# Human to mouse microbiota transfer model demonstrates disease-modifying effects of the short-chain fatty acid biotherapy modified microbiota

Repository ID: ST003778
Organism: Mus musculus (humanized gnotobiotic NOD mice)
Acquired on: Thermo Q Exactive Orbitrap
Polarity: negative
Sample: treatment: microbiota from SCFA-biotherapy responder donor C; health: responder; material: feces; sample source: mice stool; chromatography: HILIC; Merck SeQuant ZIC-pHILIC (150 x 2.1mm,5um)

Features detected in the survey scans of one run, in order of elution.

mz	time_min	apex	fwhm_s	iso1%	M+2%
96.9696	1.38	2.2e5	74	-	-
106.0409	1.82	1.3e6	11	-	-
132.0565	1.82	3.0e5	4	-	-
107.0361	1.82	2.3e5	5	-	-
106.0409	2.41	1.2e6	4	-	-
107.0361	2.41	2.5e5	4	-	-
96.9696	2.65	2.3e5	86	-	-
106.0409	2.75	1.0e6	17	-	-
487.3050	2.92	9.1e5	9	27	36
713.4729	2.92	3.8e5	7	-	-
716.5188	3.03	3.6e5	9	-	-
96.1692	3.05	3.1e5	7	-	-
819.5139	3.05	2.9e5	8	-	-
739.5079	3.06	1.6e6	15	-	-
509.2499	3.06	1.3e6	16	64	-
486.2566	3.06	8.8e5	10	-	-
485.2497	3.06	4.1e5	6	-	-
435.7348	3.06	3.3e5	5	61	-
452.8518	3.06	2.8e5	8	-	-
655.4679	3.06	2.5e5	6	-	-
923.5037	3.08	1.9e6	17	52	-
449.2477	3.08	1.0e6	12	48	-
560.4747	3.08	3.5e5	7	-	-
824.5124	3.08	3.2e5	8	-	-
442.3360	3.08	2.5e5	6	-	-
552.4628	3.09	2.3e6	16	-	-
566.4787	3.09	1.7e6	15	-	-
714.5073	3.09	1.6e6	15	41	-
460.2405	3.09	8.6e5	13	-	-
654.5138	3.09	7.2e5	8	-	-
109.0404	3.09	4.2e5	5	-	-
571.4347	3.09	3.9e5	5	-	-
745.5029	3.09	3.8e5	10	-	-
1019.5036	3.09	3.6e5	10	-	-
279.7344	3.09	3.2e5	8	-	-
463.7652	3.09	3.2e5	7	-	-
551.4670	3.09	3.2e5	5	-	-
459.8417	3.09	2.5e5	7	-	-
596.4949	3.09	2.2e5	7	-	-
616.4608	3.11	1.2e6	10	-	-
817.5016	3.11	8.3e5	12	46	-
653.4568	3.11	8.0e5	14	58	-
602.4433	3.11	6.1e5	9	-	-
541.3198	3.11	5.7e5	6	-	-
505.3353	3.11	5.3e5	6	-	-
569.4744	3.11	5.2e5	6	-	-
276.2092	3.11	4.5e5	7	-	-
626.4816	3.11	3.9e5	7	-	-
469.2466	3.11	3.4e5	6	-	-
587.4314	3.11	3.2e5	6	-	-
539.4501	3.11	3.2e5	6	-	-
589.4728	3.11	3.2e5	7	-	-
89.0236	3.11	3.1e5	4	-	-
566.3521	3.13	1.2e6	8	-	-
474.2566	3.13	1.1e6	11	-	-
736.5200	3.13	9.9e5	9	-	-
740.5189	3.13	9.4e5	12	47	29
489.2759	3.13	7.6e5	12	-	-
592.4650	3.13	7.0e5	7	-	-
464.2919	3.13	6.2e5	6	-	-
452.3495	3.13	5.1e5	6	-	-
630.4774	3.13	4.8e5	10	-	-
89.0214	3.13	2.7e5	5	-	-
575.4663	3.14	1.6e6	14	-	-
278.7267	3.14	1.0e6	14	-	-
552.3021	3.14	4.0e5	5	-	-
421.2247	3.14	3.8e5	4	-	-
365.3417	3.16	2.4e6	14	-	-
453.3581	3.16	1.6e6	14	-	-
326.2251	3.16	1.4e6	17	-	-
563.3338	3.16	1.4e6	13	-	-
527.3036	3.16	1.3e6	13	-	-
538.4472	3.16	1.2e6	10	-	-
553.4656	3.16	9.4e5	12	-	-
287.2296	3.16	8.0e5	5	-	-
631.4925	3.16	7.9e5	10	-	-
558.4599	3.16	7.8e5	9	-	-
313.2175	3.16	6.4e5	10	-	-
480.3223	3.17	2.6e6	15	-	-
573.4514	3.17	1.6e6	15	-	-
492.3222	3.19	1.8e6	15	-	-
294.2197	3.19	1.4e6	6	-	-
577.4820	3.19	1.0e6	11	-	-
564.3365	3.19	9.5e5	5	-	-
625.4776	3.19	9.1e5	9	-	-
555.4406	3.19	8.4e5	12	-	-
607.4562	3.19	6.8e5	5	-	-
296.2350	3.19	5.4e5	9	-	-
567.4609	3.20	2.2e6	13	-	-
448.2410	3.20	1.6e6	16	-	-
640.4985	3.20	1.2e6	13	-	-
293.2121	3.20	9.6e5	5	-	-
521.2925	3.20	8.1e5	6	-	-
548.3051	3.20	6.7e5	6	-	-
463.2890	3.22	1.6e6	15	-	-
312.2985	3.22	1.4e6	5	-	-
100.9854	3.22	1.4e6	13	-	-
286.7242	3.22	1.0e6	7	-	-
537.3202	3.23	1.8e6	7	-	-
496.3128	3.23	1.6e6	6	-	-
431.3153	3.25	1.7e6	8	-	-
415.3576	3.25	1.4e6	10	-	-
445.3314	3.29	2.5e6	13	-	-
506.2585	3.29	2.3e6	8	-	-
375.2541	3.58	2.2e6	5	-	-
441.3000	3.62	2.3e6	9	-	-
521.4548	3.71	1.9e6	8	-	-
255.6343	3.74	2.4e6	30	-	-
280.2044	3.76	2.0e6	7	-	-
332.2672	3.76	2.0e6	4	-	-
337.3110	3.77	2.6e6	25	-	-
479.3194	3.79	2.4e6	11	-	-
297.2795	3.79	2.3e6	18	-	-
373.2373	3.81	2.0e6	8	-	-
300.6644	3.81	1.7e6	6	-	-
571.2868	3.82	2.6e6	12	-	-
283.6477	3.84	2.5e6	13	-	-
285.2430	3.84	2.2e6	36	-	-
447.3467	3.84	2.1e6	10	-	-
394.2270	3.85	2.6e6	41	-	-
225.1856	3.85	1.8e6	14	-	-
321.2069	3.87	2.2e6	15	-	-
455.3521	3.88	1.8e6	11	-	-
199.1339	3.90	2.1e6	14	-	-
350.1938	3.91	1.9e6	7	-	-
280.1150	3.91	1.6e6	11	-	-
259.2066	3.93	1.6e6	4	-	-
263.1300	3.94	2.2e6	13	-	-
158.1266	3.94	2.0e6	9	-	-
282.1224	3.94	1.9e6	9	-	-
283.1914	3.96	2.5e6	13	-	-
294.2158	3.96	2.4e6	15	-	-
377.2328	3.96	1.7e6	5	-	-
283.2067	3.97	1.7e6	8	-	-
267.1334	3.97	1.6e6	5	-	-
349.6924	4.00	2.5e6	22	-	-
491.2786	4.00	2.0e6	5	-	-
480.2412	4.00	1.9e6	25	-	-
457.3397	4.02	8.9e5	9	-	-
549.2877	4.03	2.4e6	14	-	-
305.1754	4.06	2.4e6	11	-	-
285.2221	4.06	2.1e6	6	-	-
464.3137	4.08	2.4e6	43	-	-
401.2688	4.09	2.5e6	7	-	-
195.0861	4.09	2.4e6	8	-	-
354.2728	4.09	2.2e6	37	-	-
225.1856	4.09	1.6e6	4	-	-
571.2867	4.11	2.5e6	24	-	-
297.2797	4.14	1.6e6	6	-	-
357.2642	4.15	2.5e6	24	-	-
637.5379	4.15	1.9e6	6	-	-
269.2119	4.17	1.9e6	14	-	-
197.1183	4.17	1.5e6	16	-	-
255.1603	4.18	2.4e6	33	-	-
465.2660	4.18	2.2e6	5	-	-
235.1702	4.20	2.2e6	61	-	-
272.2312	4.20	1.8e6	9	-	-
510.2528	4.20	1.7e6	14	-	-
254.1116	4.21	2.1e6	14	-	-
475.3719	4.21	1.8e6	8	-	-
328.2199	4.21	1.5e6	16	-	-
369.2638	4.21	1.5e6	11	-	-
277.2330	4.23	2.0e6	14	-	-
426.1967	4.23	1.7e6	11	-	-
311.1862	4.24	1.7e6	14	-	-
373.1690	4.26	1.8e6	14	-	-
488.2749	4.27	2.1e6	16	-	-
281.2994	4.29	2.4e6	5	-	-
305.1758	4.29	1.6e6	5	-	-
294.2147	4.29	1.6e6	6	-	-
185.1543	4.29	1.1e6	7	-	-
634.5121	4.30	2.2e6	5	-	-
297.2796	4.30	1.9e6	12	-	-
283.2066	4.30	1.5e6	22	-	-
636.5279	4.32	1.7e6	10	-	-
450.2609	4.33	2.3e6	13	-	-
255.1228	4.33	2.2e6	13	-	-
275.2018	4.35	1.8e6	14	-	-
399.2749	4.35	1.6e6	8	-	-
468.2373	4.36	2.2e6	4	-	-
609.5093	4.36	1.8e6	22	-	-
329.1058	4.36	1.6e6	8	-	-
327.2483	4.36	1.4e6	17	-	-
267.1337	4.36	1.3e6	5	-	-
504.3405	4.38	2.4e6	31	-	-
477.3060	4.38	2.2e6	4	-	-
404.2731	4.38	1.6e6	11	-	-
327.2530	4.39	2.0e6	14	-	-
457.3371	4.39	1.4e6	12	-	-
455.3527	4.41	2.1e6	32	-	-
285.1481	4.41	2.0e6	10	-	-
650.3478	4.42	2.2e6	16	-	-
619.4209	4.42	2.0e6	27	-	-
390.2021	4.42	1.9e6	14	-	-
463.3040	4.42	1.6e6	20	-	-
371.2434	4.44	1.8e6	22	-	-
221.0276	4.44	1.2e6	8	-	-
300.1407	4.45	1.9e6	6	-	-
285.2069	4.45	1.7e6	14	-	-
341.1968	4.45	1.2e6	5	-	-
